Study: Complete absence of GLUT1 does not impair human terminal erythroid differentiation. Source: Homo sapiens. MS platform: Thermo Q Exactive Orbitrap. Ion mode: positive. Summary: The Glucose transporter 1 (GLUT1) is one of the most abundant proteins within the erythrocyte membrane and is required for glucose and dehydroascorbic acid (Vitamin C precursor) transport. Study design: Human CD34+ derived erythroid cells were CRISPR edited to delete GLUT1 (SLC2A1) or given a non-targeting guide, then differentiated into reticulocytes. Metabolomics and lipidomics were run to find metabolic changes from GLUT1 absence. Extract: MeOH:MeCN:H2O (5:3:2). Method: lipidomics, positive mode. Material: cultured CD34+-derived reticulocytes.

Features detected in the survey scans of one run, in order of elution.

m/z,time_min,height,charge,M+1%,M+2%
466.145,3.41,3.5e4,-,-,-
204.995,3.41,3.3e4,-,-,-
1177.210,3.41,1.8e4,-,-,-
980.278,3.43,4.7e4,1,88,82
283.175,3.45,2.2e4,-,-,-
239.201,3.47,2.1e4,-,-,-
453.225,3.49,3.4e4,-,-,-
236.073,3.49,3.2e4,-,-,-
489.225,3.52,1.3e5,1,33,-
423.214,3.52,9.2e4,1,31,-
660.614,3.52,7.7e4,1,53,-
216.981,3.52,4.0e4,-,-,-
236.012,3.52,3.1e4,-,-,-
175.955,3.52,2.7e4,-,-,-
415.152,3.54,1.3e5,1,21,-
483.272,3.54,1.0e5,-,-,-
442.228,3.54,6.4e4,-,-,-
382.171,3.54,6.2e4,-,-,-
728.684,3.54,3.3e4,-,-,-
423.178,3.54,2.1e4,-,-,-
264.273,3.58,2.2e4,-,-,-
727.681,3.60,5.8e4,-,-,-
440.359,3.60,2.2e4,-,-,-
703.214,3.60,2.2e4,-,-,-
674.630,3.63,6.0e4,1,56,-
379.130,3.63,3.4e4,-,-,-
441.189,3.63,3.3e4,-,-,-
376.232,3.63,3.3e4,-,-,-
394.347,3.63,2.5e4,-,-,-
699.649,3.63,2.5e4,-,-,-
471.214,3.65,4.7e4,-,-,-
363.157,3.65,4.5e4,-,-,-
531.272,3.65,3.2e4,-,-,-
809.588,3.65,3.1e4,-,-,-
732.553,3.65,3.0e4,-,-,-
439.188,3.65,2.7e4,-,-,-
769.674,3.67,7.8e4,1,58,-
704.579,3.67,3.7e4,-,-,-
804.710,3.67,3.0e4,-,-,-
424.363,3.67,2.7e4,-,-,-
